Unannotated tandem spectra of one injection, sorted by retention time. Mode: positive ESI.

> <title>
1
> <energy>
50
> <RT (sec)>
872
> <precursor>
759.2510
- 759.8008  100.0
- 1606.8730  79.1

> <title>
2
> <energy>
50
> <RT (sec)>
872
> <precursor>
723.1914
- 83.0600  29.2
- 84.0809  61.6
- 86.0962  49.2
- 110.0715  100.0
- 122.1443  27.8
- 129.1026  30.5
- 166.8226  33.3
- 246.1881  25.7

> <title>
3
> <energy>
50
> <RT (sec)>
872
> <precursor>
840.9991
- 654.3591  93.4
- 727.4052  100.0
- 772.4139  89.3

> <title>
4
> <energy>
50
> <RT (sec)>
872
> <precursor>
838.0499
- 154.9786  93.8
- 158.2910  97.5
- 223.8770  100.0

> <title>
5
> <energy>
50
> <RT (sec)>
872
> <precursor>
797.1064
- 457.4302  100.0
- 499.8572  94.2

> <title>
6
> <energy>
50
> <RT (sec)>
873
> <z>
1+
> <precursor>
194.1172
- 45.9551  6.9
- 58.0651  26.2
- 107.0492  30.8
- 135.0442  100.0
- 194.1180  47.5

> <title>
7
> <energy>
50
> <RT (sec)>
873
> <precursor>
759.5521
- 454.0429  59.2
- 522.9951  50.6
- 757.9645  100.0

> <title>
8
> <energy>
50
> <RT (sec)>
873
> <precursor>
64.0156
- 51.2991  100.0

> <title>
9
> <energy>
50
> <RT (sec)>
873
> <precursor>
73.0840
- 56.0208  6.1
- 73.0841  100.0

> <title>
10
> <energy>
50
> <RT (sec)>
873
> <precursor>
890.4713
- 449.9246  63.4
- 531.9064  59.6
- 654.3595  100.0

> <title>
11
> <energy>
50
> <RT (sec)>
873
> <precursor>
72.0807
- 55.0541  0.9
- 72.0807  100.0

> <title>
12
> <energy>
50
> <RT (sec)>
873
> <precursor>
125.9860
- 47.9571  44.6
- 84.9599  72.1
- 108.0445  100.0

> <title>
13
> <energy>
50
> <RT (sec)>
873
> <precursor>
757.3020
- 563.6973  100.0

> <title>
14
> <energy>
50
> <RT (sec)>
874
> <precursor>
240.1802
- 73.1913  80.7
- 98.1114  91.5
- 127.6088  100.0
- 150.4058  92.0
- 153.0083  82.4

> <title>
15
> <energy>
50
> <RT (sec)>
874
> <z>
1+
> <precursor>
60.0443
- 42.0338  2.1
- 43.0178  37.4
- 60.0443  100.0

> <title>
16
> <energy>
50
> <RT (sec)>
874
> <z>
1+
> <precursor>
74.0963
- 46.0651  10.8
- 74.0964  100.0

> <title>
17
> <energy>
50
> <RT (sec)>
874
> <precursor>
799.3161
- 468.9966  89.0
- 746.0786  100.0

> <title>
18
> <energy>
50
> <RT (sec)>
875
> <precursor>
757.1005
- 569.3141  96.3
- 677.7332  100.0

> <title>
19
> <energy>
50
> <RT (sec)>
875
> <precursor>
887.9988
- 94.1983  82.7
- 129.1026  74.2
- 147.4640  78.1
- 154.3641  70.5
- 228.4365  72.8
- 318.5176  100.0
- 450.2927  79.6

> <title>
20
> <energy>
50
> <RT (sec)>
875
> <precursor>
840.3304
- 103.6313  21.1
- 105.6509  20.5
- 110.0713  100.0
- 120.5467  19.5
- 129.1017  31.7
- 182.4720  21.1

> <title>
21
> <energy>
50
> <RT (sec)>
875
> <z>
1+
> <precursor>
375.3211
- 72.6218  81.4
- 120.6486  96.9
- 152.2710  84.6
- 159.0325  76.7
- 228.4140  100.0

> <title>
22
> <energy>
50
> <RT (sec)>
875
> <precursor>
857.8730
- 509.1101  100.0

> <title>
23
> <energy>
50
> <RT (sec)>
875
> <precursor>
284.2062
- 57.2422  79.7
- 57.6671  87.2
- 61.7430  80.3
- 69.1269  81.2
- 84.8875  84.3
- 94.1389  79.2
- 94.8170  100.0
- 127.2290  85.2
- 168.7723  82.5
- 171.9755  89.3

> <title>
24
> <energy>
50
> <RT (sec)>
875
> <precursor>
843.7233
- 774.2780  64.8
- 841.3920  100.0

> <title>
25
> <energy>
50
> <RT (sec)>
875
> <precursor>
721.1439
- 84.0807  53.9
- 110.0709  100.0
- 120.0813  65.0
- 272.2305  58.3
- 618.3815  55.2

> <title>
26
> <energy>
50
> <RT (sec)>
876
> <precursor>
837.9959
- 104.3870  59.4
- 110.0715  100.0
- 114.3854  67.0
- 156.9424  65.2
- 407.4159  66.8

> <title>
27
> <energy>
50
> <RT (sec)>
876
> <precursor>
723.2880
- 84.0806  43.1
- 86.0964  40.1
- 110.0713  100.0
- 335.0409  24.7

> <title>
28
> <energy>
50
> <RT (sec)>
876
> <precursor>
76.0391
- 55.1842  43.0
- 76.0390  100.0

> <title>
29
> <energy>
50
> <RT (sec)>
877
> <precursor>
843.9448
- 517.1264  91.9
- 840.4323  100.0

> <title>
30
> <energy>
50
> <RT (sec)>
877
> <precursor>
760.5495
- 84.0806  43.1
- 86.0965  56.3
- 110.0713  100.0
- 189.9392  36.3

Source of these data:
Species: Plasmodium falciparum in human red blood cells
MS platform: Thermo Orbitrap Exploris 240
Sample: time: 8 h; material: red blood cells; strain: PfD7-GFP; health: infected; dose: 41 µM; chromatography: HILIC; Atlantis Premier BEH Z-HILIC (100 x 2.1mm, 1.7um)
Project: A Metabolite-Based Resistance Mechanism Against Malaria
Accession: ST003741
